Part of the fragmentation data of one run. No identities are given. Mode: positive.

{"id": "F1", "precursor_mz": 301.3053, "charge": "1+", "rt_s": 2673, "msms": [[245.1165,71],[283.3362,100]]}

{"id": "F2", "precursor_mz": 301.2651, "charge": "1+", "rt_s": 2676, "msms": [[245.0327,100],[265.1171,22],[282.2728,9],[283.2693,23]]}

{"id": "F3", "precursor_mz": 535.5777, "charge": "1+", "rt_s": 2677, "msms": [[227.0771,8],[243.0543,6],[271.0900,26],[272.0731,5],[287.0984,5],[315.1213,11],[363.1452,7],[409.1555,100],[410.1255,15],[449.2179,28],[450.1941,9],[489.3310,40],[490.3067,14],[507.3405,4]]}

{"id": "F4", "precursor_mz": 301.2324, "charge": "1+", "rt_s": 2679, "msms": [[245.0574,100],[283.2109,93]]}

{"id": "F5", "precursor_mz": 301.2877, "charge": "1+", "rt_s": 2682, "msms": [[244.9001,100],[245.1302,35]]}

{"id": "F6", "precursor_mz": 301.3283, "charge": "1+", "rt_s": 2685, "msms": [[245.0795,100],[283.2403,12]]}

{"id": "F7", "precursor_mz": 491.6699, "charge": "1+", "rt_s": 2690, "msms": [[227.0569,13],[243.0445,9],[271.0607,4],[319.1136,5],[365.1190,100],[366.1212,18],[405.1981,20],[406.1842,4],[445.2876,21],[446.3166,6]]}

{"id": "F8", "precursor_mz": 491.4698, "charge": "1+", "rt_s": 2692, "msms": [[227.0405,14],[243.0443,9],[271.0367,8],[319.1464,9],[365.1223,100],[366.1188,19],[405.1898,26],[406.1589,8],[445.2988,28],[446.2859,10]]}

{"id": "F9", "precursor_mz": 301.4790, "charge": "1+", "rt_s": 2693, "msms": [[245.0518,100]]}

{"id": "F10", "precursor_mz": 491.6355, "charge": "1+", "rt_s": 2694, "msms": [[227.0559,16],[243.0614,14],[271.0329,6],[319.0856,5],[365.1071,100],[366.1466,17],[405.1419,18],[406.2712,4],[445.2842,18]]}

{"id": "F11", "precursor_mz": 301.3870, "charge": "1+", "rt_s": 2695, "msms": [[244.8906,82],[245.1695,100],[245.8977,47]]}

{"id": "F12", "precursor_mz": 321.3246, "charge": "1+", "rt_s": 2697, "msms": [[208.9785,18],[233.0613,11],[265.0753,100],[266.0820,13]]}

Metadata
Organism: Salinispora
Instrument: amaZon X
Preparation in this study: Crude extracts of Salinispora cultures analysed by LC-MS/MS in positive mode on an amaZon X ion-trap instrument.
Study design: Crude extracts of Salinispora isolates recovered from Brazil were profiled by LC-MS/MS to explore their secondary metabolites. The runs are one extract per isolate, with no treatment comparison.
Method: positive mode, amaZon X ion trap
Material: crude extract of culture
Data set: Salinispora species from Brazil
